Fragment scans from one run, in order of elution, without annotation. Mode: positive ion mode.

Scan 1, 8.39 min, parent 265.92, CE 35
vs (over 70%) at m/z 249.06.

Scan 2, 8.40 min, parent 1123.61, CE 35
vs (over 70%) at m/z 1065.66.
s (30 to 70%) at m/z 1066.63.
m (10 to 30%) at m/z 1105.66 1067.64 1106.68.
w (up to 10%) at m/z 994.62 1107.79 995.52 1095.65.

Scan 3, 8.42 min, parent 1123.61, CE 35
vs (over 70%) at m/z 1065.65.
s (30 to 70%) at m/z 1066.63.
m (10 to 30%) at m/z 1105.72 1067.66 1106.71.
w (up to 10%) at m/z 994.59 1107.73 995.61 1095.64 1037.63.

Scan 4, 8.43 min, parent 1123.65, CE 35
vs (over 70%) at m/z 1065.61.
s (30 to 70%) at m/z 1066.58.
m (10 to 30%) at m/z 1105.63 1067.60 1106.68.
w (up to 10%) at m/z 994.56 1107.65 995.60.

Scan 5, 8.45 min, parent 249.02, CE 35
vs (over 70%) at m/z 173.01.
s (30 to 70%) at m/z 114.95.
m (10 to 30%) at m/z 116.96.
w (up to 10%) at m/z 231.05 175.09 101.01.

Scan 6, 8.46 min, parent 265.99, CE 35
vs (over 70%) at m/z 249.07.

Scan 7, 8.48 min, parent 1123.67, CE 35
vs (over 70%) at m/z 1065.57.
s (30 to 70%) at m/z 1066.59.
m (10 to 30%) at m/z 1105.69 1067.62 1106.64.
w (up to 10%) at m/z 994.57 1107.73 995.50 1037.63.

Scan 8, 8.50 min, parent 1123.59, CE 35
vs (over 70%) at m/z 1065.61.
s (30 to 70%) at m/z 1066.64.
m (10 to 30%) at m/z 1105.66 1067.62 1106.62.
w (up to 10%) at m/z 994.65 1107.73.

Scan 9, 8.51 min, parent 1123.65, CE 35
vs (over 70%) at m/z 1065.65.
s (30 to 70%) at m/z 1066.63.
m (10 to 30%) at m/z 1105.71 1067.64 1106.68.
w (up to 10%) at m/z 994.57 1107.79 1095.55 1037.65.

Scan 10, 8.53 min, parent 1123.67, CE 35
vs (over 70%) at m/z 1065.58.
s (30 to 70%) at m/z 1066.63.
m (10 to 30%) at m/z 1105.64 1067.61 1106.62.
w (up to 10%) at m/z 994.59 1107.71 1037.61 995.62.

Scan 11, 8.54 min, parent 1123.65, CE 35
vs (over 70%) at m/z 1065.60.
s (30 to 70%) at m/z 1066.64.
m (10 to 30%) at m/z 1105.61 1067.66 1106.64.
w (up to 10%) at m/z 994.61 1107.76.

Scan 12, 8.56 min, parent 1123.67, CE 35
vs (over 70%) at m/z 1065.63.
s (30 to 70%) at m/z 1066.59.
m (10 to 30%) at m/z 1105.65 1067.70 1106.67.
w (up to 10%) at m/z 994.59 1107.73 995.65 1095.50.

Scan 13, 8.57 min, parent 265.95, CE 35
vs (over 70%) at m/z 249.08.

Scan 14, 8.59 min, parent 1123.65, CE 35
vs (over 70%) at m/z 1065.65.
s (30 to 70%) at m/z 1066.63.
m (10 to 30%) at m/z 1105.65 1067.62 1106.62.
w (up to 10%) at m/z 994.56 1107.60 995.60.

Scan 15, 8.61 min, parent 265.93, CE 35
vs (over 70%) at m/z 249.03.

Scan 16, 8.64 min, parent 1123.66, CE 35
vs (over 70%) at m/z 1065.64.
s (30 to 70%) at m/z 1066.63.
m (10 to 30%) at m/z 1105.67 1067.72 1106.66.
w (up to 10%) at m/z 994.60 995.63 1107.73 1037.65.

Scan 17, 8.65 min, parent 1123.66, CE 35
vs (over 70%) at m/z 1065.67.
s (30 to 70%) at m/z 1066.63.
m (10 to 30%) at m/z 1105.69 1067.64 1106.67.
w (up to 10%) at m/z 994.60 1107.63.

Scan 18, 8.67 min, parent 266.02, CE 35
vs (over 70%) at m/z 249.16.

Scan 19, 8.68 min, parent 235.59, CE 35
vs (over 70%) at m/z 85.99.
w (up to 10%) at m/z 87.10.

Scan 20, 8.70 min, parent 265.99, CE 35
vs (over 70%) at m/z 249.08.

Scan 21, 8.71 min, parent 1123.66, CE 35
vs (over 70%) at m/z 1065.58.
s (30 to 70%) at m/z 1066.63.
m (10 to 30%) at m/z 1105.62 1067.68 1106.55.
w (up to 10%) at m/z 994.55 1107.57 995.60.

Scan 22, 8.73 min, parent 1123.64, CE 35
vs (over 70%) at m/z 1065.65.
s (30 to 70%) at m/z 1066.64.
m (10 to 30%) at m/z 1105.67 1067.71 1106.68.
w (up to 10%) at m/z 994.53 1037.66 1107.72 995.68.

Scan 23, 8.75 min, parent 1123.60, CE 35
vs (over 70%) at m/z 1065.59.
s (30 to 70%) at m/z 1066.61.
m (10 to 30%) at m/z 1105.67 1067.68 1106.71.
w (up to 10%) at m/z 994.60 995.64 1107.87 1037.59.

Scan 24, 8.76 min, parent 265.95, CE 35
vs (over 70%) at m/z 249.07.

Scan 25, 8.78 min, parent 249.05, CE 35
vs (over 70%) at m/z 173.00.
s (30 to 70%) at m/z 114.94.
m (10 to 30%) at m/z 117.01.
w (up to 10%) at m/z 174.96 231.08 100.97.

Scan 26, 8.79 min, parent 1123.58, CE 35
vs (over 70%) at m/z 1065.65.
s (30 to 70%) at m/z 1066.62.
m (10 to 30%) at m/z 1105.75 1067.60 1106.70.
w (up to 10%) at m/z 994.56 1107.74.

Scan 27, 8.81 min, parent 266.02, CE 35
vs (over 70%) at m/z 249.07.

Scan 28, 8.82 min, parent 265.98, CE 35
vs (over 70%) at m/z 249.08.

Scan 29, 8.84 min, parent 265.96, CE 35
vs (over 70%) at m/z 249.04.

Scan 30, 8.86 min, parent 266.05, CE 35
vs (over 70%) at m/z 249.01.

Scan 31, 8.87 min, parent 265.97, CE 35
vs (over 70%) at m/z 248.99.

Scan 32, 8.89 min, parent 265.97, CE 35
vs (over 70%) at m/z 249.11.

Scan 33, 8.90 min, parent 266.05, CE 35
vs (over 70%) at m/z 249.05.

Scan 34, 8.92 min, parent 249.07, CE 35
vs (over 70%) at m/z 173.01.
s (30 to 70%) at m/z 114.97.
w (up to 10%) at m/z 117.12 175.12 101.03 231.08 174.01.

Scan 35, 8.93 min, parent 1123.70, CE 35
vs (over 70%) at m/z 1065.60.
s (30 to 70%) at m/z 1066.60.
m (10 to 30%) at m/z 1105.63 1067.65 1106.62.
w (up to 10%) at m/z 994.54 1107.74.

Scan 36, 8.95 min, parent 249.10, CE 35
vs (over 70%) at m/z 172.98.
s (30 to 70%) at m/z 114.96.
m (10 to 30%) at m/z 117.00.
w (up to 10%) at m/z 175.09 230.93 174.18 101.07.

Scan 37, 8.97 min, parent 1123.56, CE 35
vs (over 70%) at m/z 1065.65.
s (30 to 70%) at m/z 1066.66.
m (10 to 30%) at m/z 1105.67 1106.67 1067.64.
w (up to 10%) at m/z 994.57 1107.78 995.58.

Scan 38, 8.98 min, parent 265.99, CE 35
vs (over 70%) at m/z 249.06.

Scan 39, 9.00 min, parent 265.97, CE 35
vs (over 70%) at m/z 249.08.

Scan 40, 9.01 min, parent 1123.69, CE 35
vs (over 70%) at m/z 1065.61.
s (30 to 70%) at m/z 1066.60.
m (10 to 30%) at m/z 1105.64 1067.72 1106.62.
w (up to 10%) at m/z 1107.66 994.62 995.60.

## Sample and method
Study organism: Lotus japonicus
Instrument: LTQ-FT (Thermo Fisher Scientific)
This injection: ecotype: MG-20; organism: Lotus japonicus; tissue: stem
Study: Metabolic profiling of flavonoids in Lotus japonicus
